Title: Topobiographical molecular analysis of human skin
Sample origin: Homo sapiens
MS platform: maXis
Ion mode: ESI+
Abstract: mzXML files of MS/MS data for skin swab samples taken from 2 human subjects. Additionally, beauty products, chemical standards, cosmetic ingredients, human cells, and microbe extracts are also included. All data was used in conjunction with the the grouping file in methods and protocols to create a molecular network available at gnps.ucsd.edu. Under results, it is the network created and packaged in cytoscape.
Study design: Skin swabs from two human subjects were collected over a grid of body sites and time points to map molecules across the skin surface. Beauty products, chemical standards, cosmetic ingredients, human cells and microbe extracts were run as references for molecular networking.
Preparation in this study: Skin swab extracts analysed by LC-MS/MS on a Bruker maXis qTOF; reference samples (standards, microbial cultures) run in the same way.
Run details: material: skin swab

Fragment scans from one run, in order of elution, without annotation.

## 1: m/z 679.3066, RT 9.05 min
337.1053, 604; 338.1064, 184; 365.1367, 1000; 366.1390, 319; 383.1405, 120; 439.2040, 112; 495.2661, 99; 663.4534, 410; 664.4551, 173; 665.4521, 79

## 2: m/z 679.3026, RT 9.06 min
327.0756, 88; 337.1050, 496; 338.1092, 108; 365.1354, 1000; 366.1395, 256; 383.1398, 67; 439.2028, 72; 495.2634, 58; 663.4512, 294; 664.4568, 111

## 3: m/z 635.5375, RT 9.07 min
115.1102, 330; 173.1551, 455; 241.2178, 432; 261.1046, 295; 269.7176, 523; 337.1010, 330; 385.8120, 284; 626.9697, 1000; 627.4835, 443; 633.4486, 352

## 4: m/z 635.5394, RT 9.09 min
115.1116, 346; 173.1532, 731; 231.1937, 192; 299.7402, 176; 369.2717, 214; 626.9747, 418; 627.4733, 1000; 629.4454, 253; 629.9598, 231; 632.9925, 170

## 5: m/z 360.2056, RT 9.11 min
105.0342, 261; 106.0384, 52; 163.0763, 1000; 164.0791, 104

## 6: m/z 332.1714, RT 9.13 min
104.8751, 47; 105.0330, 234; 106.0339, 47; 149.0597, 1000; 150.0629, 169; 196.1782, 45; 205.0744, 40; 258.0199, 47; 263.1393, 49; 332.1729, 41

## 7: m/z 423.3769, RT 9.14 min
119.0872, 277; 187.9259, 313; 195.1169, 301; 223.1140, 289; 279.0779, 301; 337.1045, 1000; 338.1004, 446; 377.3341, 434; 379.3019, 289; 407.3304, 301

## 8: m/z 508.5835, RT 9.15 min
123.1198, 605; 133.0874, 526; 200.2033, 526; 237.1840, 1000; 256.2496, 632; 327.2050, 605; 337.0940, 763; 402.7566, 605; 423.2662, 605; 465.3570, 632

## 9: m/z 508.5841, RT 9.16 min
133.0851, 611; 163.0711, 648; 184.8936, 463; 256.2628, 870; 265.1395, 537; 265.9624, 463; 309.2798, 481; 337.8720, 704; 465.3836, 1000; 495.3723, 463

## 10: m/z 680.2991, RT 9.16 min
298.7446, 33; 327.0670, 33; 337.1041, 598; 338.1058, 154; 365.1338, 1000; 366.1400, 188; 367.1405, 48; 383.1395, 37; 439.1961, 33; 663.4530, 35

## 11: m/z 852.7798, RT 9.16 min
147.0807, 158; 228.1765, 152; 255.2454, 170; 282.0720, 139; 283.2634, 1000; 284.2664, 412; 326.8347, 145; 332.2743, 145; 369.8968, 188; 598.4637, 145

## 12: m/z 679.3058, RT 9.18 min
337.1031, 495; 338.1084, 136; 365.0753, 32; 365.1362, 1000; 366.1383, 341; 367.1388, 33; 663.4533, 30

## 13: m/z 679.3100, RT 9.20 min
283.2670, 35; 337.1042, 413; 338.1065, 160; 339.1104, 38; 365.1357, 1000; 366.1395, 300; 367.1448, 52; 664.4549, 43

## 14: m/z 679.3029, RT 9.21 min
283.2620, 43; 337.1047, 594; 338.1063, 95; 339.1126, 35; 365.1346, 1000; 366.1371, 200; 367.1385, 48; 663.4453, 33

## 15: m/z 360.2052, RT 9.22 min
105.0338, 277; 106.0379, 38; 163.0762, 1000; 164.0791, 155; 165.0816, 36

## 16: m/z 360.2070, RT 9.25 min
105.0334, 473; 106.0343, 39; 163.0759, 1000; 164.0784, 134

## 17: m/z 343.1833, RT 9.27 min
105.0338, 345; 107.0858, 49; 107.9677, 114; 123.9420, 44; 141.1165, 112; 163.0762, 1000; 164.0779, 112; 301.1418, 51; 341.1221, 49; 341.1661, 47

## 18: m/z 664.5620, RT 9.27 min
117.0922, 381; 173.1571, 495; 269.2478, 1000; 270.2530, 474; 366.1249, 340; 656.0001, 557; 656.4920, 618; 661.5285, 402; 662.5214, 381; 662.5913, 948

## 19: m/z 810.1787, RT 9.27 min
133.0853, 132; 231.1977, 104; 283.2637, 1000; 284.2651, 221; 337.1044, 203; 365.1377, 175; 499.3295, 156; 806.6625, 129; 807.5439, 123; 808.0441, 141

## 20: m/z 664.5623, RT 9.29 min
115.1132, 691; 173.1522, 461; 231.1963, 326; 269.2496, 517; 365.1410, 264; 655.9933, 477; 656.4924, 320; 656.9990, 326; 662.5961, 1000; 662.9645, 236

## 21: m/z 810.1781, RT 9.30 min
117.0872, 247; 133.0876, 163; 173.1555, 391; 283.2628, 1000; 284.2654, 340; 337.1034, 377; 366.1376, 195; 369.2684, 172; 499.3427, 768; 500.3364, 293

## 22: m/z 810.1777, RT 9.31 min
115.1132, 121; 117.0899, 81; 141.1638, 79; 173.1544, 148; 283.2629, 745; 284.2658, 130; 337.1041, 524; 365.1347, 255; 499.3401, 1000; 500.3432, 140

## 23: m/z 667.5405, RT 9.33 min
115.1115, 62; 117.0908, 106; 173.1529, 134; 357.2834, 81; 655.9982, 103; 656.4998, 103; 664.5096, 1000; 665.0097, 769; 665.5121, 491; 666.0124, 206

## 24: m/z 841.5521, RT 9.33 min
185.0829, 83; 206.0493, 83; 237.1503, 83; 243.9376, 83; 365.1347, 1000; 366.1404, 204; 499.3360, 457; 500.3386, 263; 501.3461, 83; 712.4495, 114

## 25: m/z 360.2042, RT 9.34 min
105.0341, 189; 163.0756, 1000; 164.0791, 102

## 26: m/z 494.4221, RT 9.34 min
105.0326, 239; 105.0742, 52; 106.0347, 85; 163.0759, 861; 164.0784, 170; 175.1129, 83; 193.1239, 122; 194.1272, 65; 297.2783, 1000; 298.2810, 254

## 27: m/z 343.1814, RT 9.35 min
76.8776, 70; 98.0641, 55; 105.0326, 392; 106.0358, 49; 107.9660, 61; 123.9440, 58; 163.0754, 1000; 164.0762, 110; 167.0993, 58; 341.2559, 64

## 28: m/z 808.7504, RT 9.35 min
97.0997, 76; 117.0901, 120; 173.1525, 114; 231.1915, 63; 283.2626, 1000; 284.2697, 159; 337.1026, 136; 499.3408, 413; 500.3415, 114; 806.6666, 66

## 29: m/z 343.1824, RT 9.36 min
105.0330, 579; 115.0770, 71; 163.0760, 1000; 164.0801, 269; 191.9292, 54; 261.0403, 54; 277.1876, 82; 297.1622, 54; 309.2152, 84; 341.2689, 128

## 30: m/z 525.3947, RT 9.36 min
198.1911, 535; 207.7882, 605; 287.1335, 558; 367.1445, 744; 375.2311, 628; 408.9852, 512; 469.3432, 605; 479.3881, 581; 522.5647, 698; 523.5671, 1000

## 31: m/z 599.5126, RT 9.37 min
167.1049, 90; 267.2274, 83; 278.1867, 90; 295.1848, 188; 296.1909, 93; 365.1298, 107; 411.3609, 1000; 412.3674, 370; 413.3661, 132; 581.4400, 90

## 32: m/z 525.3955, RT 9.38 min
106.0409, 490; 140.1118, 240; 163.0739, 250; 245.7451, 240; 295.1639, 250; 300.2964, 290; 425.0351, 250; 460.4262, 250; 522.5583, 730; 523.5623, 1000

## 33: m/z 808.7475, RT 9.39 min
117.0901, 174; 173.1525, 128; 231.1972, 128; 233.1783, 150; 283.2638, 1000; 284.2667, 333; 289.2398, 137; 347.2818, 125; 499.3479, 118; 806.6680, 153

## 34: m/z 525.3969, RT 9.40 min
97.1037, 403; 163.0749, 493; 165.0777, 351; 184.8963, 364; 327.1979, 467; 522.5594, 1000; 523.2327, 429; 523.4101, 390; 523.4512, 351; 523.5658, 676

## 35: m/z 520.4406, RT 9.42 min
94.0481, 93; 105.0337, 225; 135.1183, 93; 137.1203, 93; 163.0756, 881; 221.1511, 103; 282.9484, 93; 323.2943, 1000; 324.2990, 397; 365.1363, 169

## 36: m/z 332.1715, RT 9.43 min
80.0887, 39; 96.9627, 45; 105.0330, 400; 113.1316, 39; 129.9929, 49; 149.0601, 1000; 150.0629, 234; 213.2233, 43; 235.2131, 39; 279.1544, 39

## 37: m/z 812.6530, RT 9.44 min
115.1117, 155; 283.2618, 543; 284.2666, 315; 808.6926, 207; 809.6161, 938; 809.6922, 431; 810.1161, 1000; 810.6204, 646; 810.6822, 214; 811.1121, 282

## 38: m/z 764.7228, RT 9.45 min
283.2620, 1000; 284.2669, 316; 287.0970, 103; 308.2671, 124; 310.2847, 115; 318.2259, 115; 430.2454, 103; 705.0606, 107; 738.5201, 103; 762.6389, 231

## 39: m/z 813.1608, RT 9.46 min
115.1111, 280; 173.1537, 575; 283.2620, 481; 284.2635, 364; 809.6175, 668; 809.6825, 378; 810.1140, 1000; 810.6149, 883; 811.1221, 481; 811.6261, 322

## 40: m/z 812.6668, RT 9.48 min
173.1538, 183; 283.2632, 341; 284.2646, 183; 808.6952, 168; 809.6088, 981; 809.6890, 156; 810.1155, 1000; 810.6171, 712; 810.6808, 178; 811.1203, 346

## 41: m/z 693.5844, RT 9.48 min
173.1527, 445; 233.1730, 333; 255.2304, 1000; 256.2369, 394; 283.2596, 435; 381.1097, 364; 561.3962, 344; 691.4699, 485; 691.5235, 384; 692.0117, 344

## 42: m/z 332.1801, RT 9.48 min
105.0331, 186; 149.0594, 1000; 150.0618, 131

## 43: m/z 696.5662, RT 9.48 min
115.1096, 215; 117.0913, 115; 173.1558, 115; 255.2360, 155; 289.2367, 121; 679.4418, 173; 693.5284, 1000; 694.0347, 442; 694.5381, 270; 694.6024, 188

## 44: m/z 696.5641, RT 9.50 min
117.0921, 125; 173.1504, 189; 231.1877, 108; 255.2347, 136; 685.5203, 186; 693.5319, 1000; 693.6105, 153; 694.0316, 972; 694.5406, 647; 695.0300, 122

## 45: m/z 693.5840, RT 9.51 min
115.1117, 626; 173.1550, 919; 255.2331, 566; 291.2149, 394; 309.2776, 434; 381.1108, 444; 685.0085, 738; 685.5091, 1000; 686.5178, 444; 687.5023, 384

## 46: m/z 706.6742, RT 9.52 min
255.2323, 58; 269.2412, 51; 283.2630, 126; 309.2803, 34; 365.1364, 1000; 366.1379, 302; 367.1391, 32; 703.6248, 33

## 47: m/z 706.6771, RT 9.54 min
255.2300, 54; 281.2509, 42; 283.2612, 35; 365.1357, 1000; 366.1384, 321

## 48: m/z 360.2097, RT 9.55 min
105.0337, 173; 106.0377, 33; 163.0755, 1000; 164.0788, 111

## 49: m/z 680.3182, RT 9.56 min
243.0996, 31; 337.1063, 488; 338.1058, 98; 365.1352, 1000; 366.1403, 213; 678.5116, 39

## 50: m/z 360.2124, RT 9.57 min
105.0334, 339; 107.9674, 37; 163.0755, 1000; 164.0788, 172

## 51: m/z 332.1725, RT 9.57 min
81.9554, 44; 105.0323, 329; 109.9044, 45; 145.0214, 35; 148.8948, 44; 149.0592, 1000; 150.0640, 171; 245.1192, 38; 247.1343, 51; 295.1915, 67

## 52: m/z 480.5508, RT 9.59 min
106.9274, 329; 112.0888, 368; 133.0829, 303; 141.1132, 1000; 181.1734, 395; 256.2604, 421; 284.2890, 316; 337.1073, 645; 377.1057, 316; 439.2746, 303

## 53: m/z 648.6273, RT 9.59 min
240.1268, 45; 243.1868, 48; 255.2314, 104; 256.2393, 46; 277.1779, 43; 309.2746, 49; 337.1038, 1000; 338.1047, 223; 646.4689, 76; 646.9981, 56

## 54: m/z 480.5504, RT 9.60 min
112.0878, 633; 123.9419, 342; 133.0783, 316; 141.1122, 1000; 142.1197, 316; 145.1053, 380; 177.1124, 304; 211.1120, 304; 241.2651, 329; 243.9423, 405

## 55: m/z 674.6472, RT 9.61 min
269.2495, 68; 281.2462, 81; 283.2589, 288; 284.2638, 91; 307.2652, 109; 308.2620, 65; 337.1046, 634; 365.1354, 1000; 671.4529, 92; 672.0184, 78

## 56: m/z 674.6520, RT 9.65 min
255.2266, 61; 283.2634, 226; 284.2628, 106; 307.2632, 200; 309.2809, 74; 310.2836, 61; 323.2574, 69; 337.1050, 487; 365.1358, 1000; 672.4835, 61

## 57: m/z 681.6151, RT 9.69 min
105.0319, 37; 270.2207, 31; 337.1039, 490; 338.1122, 135; 365.1360, 1000; 366.1381, 311; 367.1398, 62; 495.2629, 36; 663.4784, 33; 679.5329, 61

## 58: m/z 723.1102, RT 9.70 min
283.2625, 1000; 284.2672, 240; 285.2652, 133; 307.2661, 104; 381.1114, 143; 719.6409, 106; 720.5519, 94; 720.6292, 536; 721.2177, 94; 721.5392, 215

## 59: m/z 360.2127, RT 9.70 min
105.0336, 243; 163.0756, 1000; 164.0780, 138

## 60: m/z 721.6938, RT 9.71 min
115.1116, 252; 173.1550, 368; 233.1726, 229; 283.2635, 1000; 284.2711, 256; 289.2372, 128; 298.7433, 334; 301.2116, 199; 307.2597, 413; 381.1031, 173
